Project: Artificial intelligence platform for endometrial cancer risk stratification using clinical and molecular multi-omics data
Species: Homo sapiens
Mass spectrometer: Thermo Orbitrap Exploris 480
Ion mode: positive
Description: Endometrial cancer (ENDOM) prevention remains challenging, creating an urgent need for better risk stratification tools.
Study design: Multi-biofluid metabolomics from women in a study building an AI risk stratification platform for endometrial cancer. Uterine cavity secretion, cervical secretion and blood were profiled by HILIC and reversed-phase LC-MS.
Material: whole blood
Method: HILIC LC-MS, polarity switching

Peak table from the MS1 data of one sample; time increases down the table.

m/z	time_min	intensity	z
257.062	7.04	4.1e6	-
532.925	7.04	3.6e6	-
352.888	7.04	2.3e6	-
470.858	7.04	2.3e6	-
474.883	7.04	2.1e6	-
344.901	7.04	1.6e6	-
426.903	7.04	1.3e6	-
187.006	7.04	1.2e6	-
392.880	7.04	1.2e6	-
590.909	7.04	9.4e5	-
672.914	7.04	8.0e5	-
592.895	7.04	6.6e5	-
908.860	7.04	6.1e5	-
614.871	7.04	5.4e5	-
450.922	7.05	5.7e6	-
516.894	7.05	5.7e6	-
306.852	7.05	5.6e6	-
680.900	7.05	5.3e6	-
434.891	7.05	5.2e6	-
180.894	7.05	3.6e6	-
614.928	7.05	3.4e6	-
388.855	7.05	3.2e6	-
868.868	7.05	2.8e6	1
284.870	7.05	2.8e6	-
166.916	7.05	2.8e6	-
704.862	7.05	2.3e6	-
552.861	7.05	2.2e6	-
622.858	7.05	2.0e6	-
540.855	7.05	1.9e6	-
638.889	7.05	1.9e6	-
262.888	7.05	1.6e6	-
575.939	7.05	1.6e6	-
810.826	7.05	1.2e6	-
510.851	7.05	1.1e6	-
802.896	7.05	1.1e6	-
696.931	7.05	1.1e6	-
248.920	7.05	1.0e6	-
674.896	7.05	1.0e6	-
768.880	7.05	1.0e6	-
798.870	7.05	9.7e5	-
281.042	7.05	9.7e5	-
727.878	7.05	9.5e5	-
458.851	7.05	8.3e5	-
1090.912	7.05	8.2e5	-
822.834	7.05	7.9e5	-
744.853	7.05	6.6e5	-
220.887	7.05	5.7e5	-
275.073	7.05	5.7e5	-
720.893	7.07	1.6e6	-
892.829	7.07	1.2e6	-
270.885	7.07	1.1e6	-
1056.833	7.07	1.1e6	-
728.822	7.07	9.8e5	-
998.788	7.07	5.9e5	-
873.900	7.09	1.2e6	-
780.861	7.09	8.0e5	-
259.060	7.09	5.2e5	-
644.968	7.09	4.8e5	-
653.049	7.09	4.7e5	-
80.771	7.09	4.5e5	-
243.033	7.10	5.9e6	1
914.903	7.10	4.4e6	1
791.897	7.10	2.0e6	-
242.962	7.10	1.8e6	-
660.908	7.10	1.7e6	-
902.924	7.10	1.6e6	-
943.924	7.10	1.2e6	-
930.935	7.10	1.1e6	-
786.984	7.10	7.6e5	-
492.908	7.10	6.6e5	-
780.958	7.10	6.1e5	-
1012.878	7.10	5.5e5	-
89.883	7.10	4.7e5	-
221.051	7.11	4.7e6	-
766.928	7.11	2.3e6	-
709.895	7.11	2.1e6	-
78.956	7.11	1.9e6	-
615.912	7.11	1.3e6	-
431.000	7.11	1.2e6	-
512.932	7.11	1.2e6	-
348.997	7.11	1.0e6	-
698.416	7.11	1.0e6	-
897.863	7.11	9.9e5	-
574.910	7.11	9.3e5	-
594.935	7.11	9.1e5	-
930.878	7.11	8.4e5	-
768.439	7.11	7.0e5	-
1061.868	7.11	6.1e5	-
71.660	7.11	5.7e5	-
939.869	7.11	5.6e5	-
738.915	7.12	1.4e6	-
872.893	7.12	1.4e6	-
1102.872	7.12	1.2e6	-
445.016	7.12	1.2e6	-
803.879	7.12	1.1e6	-
848.874	7.12	9.3e5	-
1126.833	7.12	9.0e5	-
705.902	7.12	8.6e5	-
857.865	7.12	6.9e5	-
698.955	7.12	6.7e5	-
557.870	7.12	6.4e5	-
739.419	7.12	6.2e5	-
1020.867	7.13	1.9e6	-
742.910	7.13	1.4e6	-
390.936	7.13	1.3e6	-
1044.829	7.13	1.2e6	-
651.853	7.13	1.1e6	-
885.883	7.13	8.7e5	-
906.916	7.13	8.7e5	-
758.882	7.13	7.5e5	-
160.901	7.13	6.7e5	-
926.881	7.13	6.7e5	-
693.920	7.13	6.6e5	-
199.991	7.13	5.9e5	-
763.380	7.13	5.8e5	-
872.836	7.13	5.4e5	-
697.915	7.14	2.1e6	-
733.857	7.14	1.7e6	-
627.891	7.14	1.5e6	-
414.898	7.14	1.2e6	-
827.840	7.14	1.1e6	-
399.927	7.14	1.0e6	-
468.977	7.14	1.0e6	-
428.984	7.14	1.0e6	-
545.888	7.14	8.0e5	-
388.989	7.14	7.5e5	-
128.947	7.14	7.2e5	-
569.850	7.14	6.7e5	-
114.066	7.14	6.6e5	-
700.900	7.14	6.3e5	-
728.942	7.14	6.2e5	-
513.003	7.14	5.7e5	-
921.825	7.14	5.6e5	-
700.969	7.14	5.4e5	-
881.886	7.14	4.8e5	-
456.987	7.14	4.6e5	-
774.858	7.15	3.9e6	-
856.861	7.15	3.6e6	-
684.925	7.15	3.5e6	-
938.864	7.15	3.1e6	-
363.013	7.15	1.8e6	-
578.904	7.15	1.6e6	-
814.851	7.15	1.4e6	-
496.901	7.15	1.3e6	-
786.835	7.15	1.1e6	-
1068.789	7.15	9.4e5	-
430.929	7.15	8.3e5	-
348.926	7.15	7.3e5	-
1092.751	7.15	7.1e5	-
527.019	7.15	6.5e5	-
710.398	7.15	6.1e5	-
602.922	7.16	5.5e6	1
962.826	7.16	1.6e6	-
928.745	7.16	1.3e6	-
602.866	7.16	1.2e6	-
656.913	7.16	1.1e6	-
757.817	7.16	1.1e6	-
680.873	7.16	1.0e6	-
954.895	7.16	9.0e5	-
868.840	7.16	8.2e5	-
1034.710	7.16	8.1e5	-
704.835	7.16	8.0e5	-
550.979	7.16	8.0e5	-
851.800	7.16	6.8e5	-
986.787	7.16	6.6e5	-
646.938	7.16	6.1e5	-
978.858	7.16	5.4e5	-
806.863	7.16	4.7e5	-
790.890	7.18	2.7e6	-
283.026	7.18	1.7e6	-
798.819	7.18	1.6e6	-
880.823	7.18	1.5e6	-
721.876	7.18	1.3e6	-
639.873	7.18	1.3e6	-
663.834	7.18	1.0e6	-
266.923	7.18	1.0e6	-
622.832	7.18	9.4e5	-
909.844	7.18	7.0e5	-
1010.748	7.18	5.7e5	-
708.829	7.18	5.4e5	-
454.961	7.18	5.2e5	-
100.087	7.18	4.9e5	-
1027.787	7.18	4.6e5	-
896.852	7.19	9.7e5	-
766.872	7.19	9.5e5	-
745.838	7.19	8.5e5	-
339.047	7.19	8.2e5	-
598.871	7.19	8.0e5	-
168.946	7.19	8.0e5	-
415.959	7.19	6.8e5	-
534.949	7.19	6.0e5	-
581.831	7.19	5.6e5	-
173.078	7.19	5.3e5	-
992.699	7.19	4.7e5	-
708.887	7.20	3.2e6	-
728.797	7.20	1.0e6	-
839.821	7.20	7.7e5	-
782.845	7.20	6.1e5	-
692.855	7.21	3.8e6	1
332.895	7.21	2.0e6	-
822.781	7.21	1.8e6	-
675.815	7.21	1.1e6	-
684.869	7.21	1.0e6	-
769.798	7.21	9.6e5	-
815.859	7.21	9.4e5	-
886.733	7.21	9.3e5	-
810.799	7.21	8.0e5	-
863.781	7.21	7.7e5	-
707.793	7.21	7.4e5	-
613.780	7.21	6.5e5	-
520.863	7.21	6.5e5	-
407.039	7.21	4.8e5	-
610.852	7.22	2.9e6	-
732.848	7.22	1.7e6	-
904.783	7.22	1.5e6	-
687.795	7.22	1.1e6	-
370.052	7.22	1.1e6	-
646.794	7.22	9.6e5	-
838.811	7.22	8.1e5	-
618.896	7.22	8.0e5	-
695.781	7.22	6.3e5	-
775.861	7.22	6.0e5	-
642.858	7.22	5.9e5	-
478.852	7.22	5.5e5	-
642.828	7.22	5.2e5	-
790.835	7.22	5.2e5	-
422.885	7.23	4.7e6	1
544.880	7.23	3.9e6	-
462.877	7.23	2.6e6	-
716.816	7.23	2.4e6	-
348.070	7.23	1.1e6	-
392.034	7.23	1.0e6	-
952.706	7.23	9.1e5	-
862.773	7.23	8.3e5	-
593.812	7.23	7.1e5	-
633.776	7.23	6.9e5	-
486.977	7.23	5.7e5	-
626.883	7.24	3.6e6	-
317.924	7.24	9.7e5	-
864.752	7.24	8.2e5	-
290.884	7.24	8.0e5	-
846.742	7.24	4.6e5	-
568.980	7.24	4.6e5	-
740.778	7.25	1.7e6	-
674.807	7.25	1.0e6	-
536.893	7.25	8.9e5	-
454.890	7.25	7.9e5	-
719.773	7.25	7.9e5	-
414.016	7.25	7.6e5	-
1016.661	7.25	6.7e5	-
666.791	7.25	6.7e5	-
711.757	7.25	5.6e5	-
817.721	7.25	5.5e5	-
560.798	7.25	4.7e5	-
970.660	7.25	4.5e5	-
504.888	7.26	4.9e6	-
528.849	7.26	2.3e6	-
954.685	7.26	2.1e6	-
756.811	7.26	1.3e6	-
822.740	7.26	1.1e6	-
388.978	7.26	9.5e5	-
678.771	7.26	7.2e5	-
1082.632	7.26	6.0e5	-
340.882	7.27	4.5e6	-
446.846	7.27	3.0e6	-
552.810	7.27	2.7e6	-
380.874	7.27	2.6e6	-
870.703	7.27	2.0e6	-
764.738	7.27	2.0e6	-
634.814	7.27	1.8e6	-
568.842	7.27	1.6e6	-
486.839	7.27	1.6e6	-
698.767	7.27	1.5e6	1
780.771	7.27	1.1e6	1
572.807	7.27	1.0e6	-
356.856	7.27	7.2e5	-
544.824	7.27	5.8e5	-
592.942	7.27	5.0e5	-
499.829	7.27	4.7e5	-
241.031	7.29	3.5e6	-
658.775	7.29	2.5e6	-
162.112	7.29	2.3e6	-
263.013	7.29	1.9e6	-
605.793	7.29	1.8e6	-
304.300	7.29	1.6e6	-
650.845	7.29	1.5e6	-
625.789	7.29	1.2e6	-
156.042	7.29	1.1e6	-
592.803	7.29	1.1e6	-
976.668	7.29	9.4e5	-
146.926	7.29	8.0e5	-
372.887	7.29	7.9e5	-
452.934	7.29	7.3e5	-
801.362	7.29	7.0e5	1
250.892	7.29	6.5e5	-
560.854	7.29	6.4e5	-
626.827	7.29	5.1e5	-
494.945	7.29	4.9e5	-
284.995	7.30	3.4e6	-
306.977	7.30	3.1e6	-
346.969	7.30	7.7e5	-
296.066	7.30	7.2e5	-
438.859	7.30	5.9e5	-
71.060	7.30	4.9e5	-
178.059	7.31	2.3e6	-
779.380	7.31	1.3e6	-
140.068	7.31	9.7e5	-
175.119	7.31	7.2e5	-
208.170	7.31	5.3e5	-
757.399	7.32	2.2e6	-
83.060	7.32	6.6e5	-
287.245	7.32	5.4e5	-
733.045	7.33	5.5e6	-
390.982	7.33	2.7e6	-
110.071	7.33	2.6e6	-
749.010	7.34	2.8e6	-
355.033	7.34	2.4e6	-
170.093	7.34	1.7e6	-
129.066	7.34	1.5e6	-
262.104	7.34	1.2e6	-
394.054	7.35	4.2e6	-
1019.119	7.35	3.8e6	-
981.172	7.36	5.2e6	-
71.680	7.36	3.9e6	-
78.771	7.36	3.5e6	-
959.189	7.37	5.8e6	1
102.055	7.37	4.0e6	-
261.076	7.37	3.6e6	-
649.110	7.37	3.0e6	-
75.896	7.37	2.8e6	-
74.123	7.37	1.9e6	-
937.207	7.39	4.4e6	-
915.226	7.39	3.3e6	-
269.045	7.39	2.9e6	-
243.065	7.39	2.5e6	-
507.055	7.39	2.5e6	-
78.769	7.39	2.3e6	-
73.274	7.39	2.2e6	-
104.071	7.39	1.7e6	-
389.087	7.39	1.7e6	-
315.048	7.40	5.0e6	-
74.060	7.40	4.1e6	-
687.056	7.40	3.1e6	-
995.116	7.40	2.9e6	-
721.012	7.41	5.8e6	-
706.050	7.41	5.3e6	-
1035.083	7.41	4.8e6	-
225.055	7.41	3.0e6	-
1029.068	7.41	2.6e6	-
310.071	7.42	4.6e6	-
626.142	7.42	2.7e6	-
369.001	7.44	4.5e6	-
373.075	7.44	3.1e6	-
1057.067	7.44	1.9e6	-
1003.151	7.44	1.7e6	-
371.037	7.45	5.0e6	-
357.020	7.45	3.1e6	-
749.010	7.45	2.9e6	1
390.983	7.45	2.9e6	-
229.118	7.45	2.7e6	-
1041.101	7.45	2.3e6	-
339.066	7.45	1.6e6	-
199.069	7.46	4.9e6	1
673.116	7.46	3.2e6	-
777.009	7.46	2.5e6	-
770.993	7.46	2.1e6	-
734.048	7.46	9.3e5	-
560.997	7.47	3.4e6	1
755.026	7.47	2.9e6	1
695.098	7.47	2.2e6	-
717.080	7.47	1.8e6	-
567.037	7.47	8.3e5	-
367.991	7.47	7.1e5	-
817.001	7.47	7.0e5	-
666.961	7.47	5.4e5	-
198.085	7.47	5.4e5	-
443.000	7.48	2.8e6	-
508.972	7.48	2.0e6	-
518.986	7.48	1.8e6	-
757.399	7.48	1.2e6	1
548.964	7.48	1.2e6	-
436.983	7.48	1.1e6	-
600.989	7.48	1.0e6	-
502.955	7.48	1.0e6	-
589.018	7.48	9.2e5	-
608.919	7.48	8.3e5	-
624.950	7.48	8.2e5	-
783.026	7.48	8.1e5	-
542.947	7.48	6.5e5	-
611.000	7.48	5.6e5	-
284.995	7.48	5.6e5	-
630.967	7.48	5.2e5	-
584.958	7.50	9.1e5	-
331.073	7.50	7.4e5	-
351.158	7.50	7.2e5	-
525.003	7.50	6.7e5	-
690.922	7.50	6.7e5	-
353.055	7.50	6.2e5	-
573.051	7.50	5.9e5	-
614.936	7.50	5.4e5	-
